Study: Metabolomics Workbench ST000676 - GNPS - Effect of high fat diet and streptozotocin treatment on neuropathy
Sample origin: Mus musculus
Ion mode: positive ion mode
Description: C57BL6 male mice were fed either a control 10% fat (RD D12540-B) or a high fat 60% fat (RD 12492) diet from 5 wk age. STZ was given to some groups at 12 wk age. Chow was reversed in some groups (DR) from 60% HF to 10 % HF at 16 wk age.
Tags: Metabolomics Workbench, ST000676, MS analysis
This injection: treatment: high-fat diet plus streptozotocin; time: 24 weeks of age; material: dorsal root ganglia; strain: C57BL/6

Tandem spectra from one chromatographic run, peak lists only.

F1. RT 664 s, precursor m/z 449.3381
449.342(999) / 59.064(491) / 362.182(17) / 414.294(9)

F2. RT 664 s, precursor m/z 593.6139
591.787(999) / 341.398(159) / 284.331(134) / 340.394(133) / 285.335(108)

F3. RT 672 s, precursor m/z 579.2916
301.141(999) / 579.293(172)

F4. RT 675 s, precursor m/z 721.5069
721.501(999) / 606.554(152) / 580.539(52) / 397.270(34) / 59.064(31) / 704.743(16) / 623.489(12) / 704.527(11) / 719.266(9) / 703.755(9) / 620.696(8) / 719.195(6) / 369.344(6) / 184.072(6)

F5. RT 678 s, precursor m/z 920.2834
615.898(999) / 614.893(842) / 613.890(293)

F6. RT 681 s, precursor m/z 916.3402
916.339(999) / 611.879(406) / 612.886(345) / 613.891(123) / 610.871(35) / 614.889(15) / 603.523(5)

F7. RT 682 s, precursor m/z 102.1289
102.128(999) / 60.047(771) / 60.084(292) / 58.068(136) / 74.098(75) / 57.072(25) / 72.082(23) / 84.082(17) / 53.005(11) / 61.067(11)

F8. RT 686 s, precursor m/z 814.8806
184.073(999) / 536.611(342) / 796.691(263) / 629.540(165) / 634.635(154) / 768.847(143) / 652.670(128) / 796.660(123) / 185.076(116) / 652.646(91) / 616.597(53) / 745.508(47) / 607.565(46) / 264.264(42)

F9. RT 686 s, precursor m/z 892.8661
892.859(999) / 619.602(606) / 593.585(353) / 827.659(144) / 857.713(129) / 621.612(84) / 875.849(79) / 563.547(79) / 577.516(71) / 565.559(58) / 875.802(49) / 591.563(45) / 875.718(43) / 834.674(40)

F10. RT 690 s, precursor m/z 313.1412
149.022(999) / 91.056(763) / 313.143(562) / 205.088(265) / 269.034(76) / 239.073(65) / 296.193(54) / 226.997(50) / 105.027(44) / 121.028(37) / 95.087(31) / 102.132(31) / 161.133(27) / 253.221(26)

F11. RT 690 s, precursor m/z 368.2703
88.113(999) / 368.266(719) / 89.116(512) / 90.120(66) / 323.314(65) / 199.965(50) / 102.128(29) / 102.094(29) / 281.161(28) / 302.151(16) / 282.318(15) / 198.119(15) / 351.241(14) / 267.122(12)

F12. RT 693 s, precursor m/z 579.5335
301.141(999) / 579.536(360)
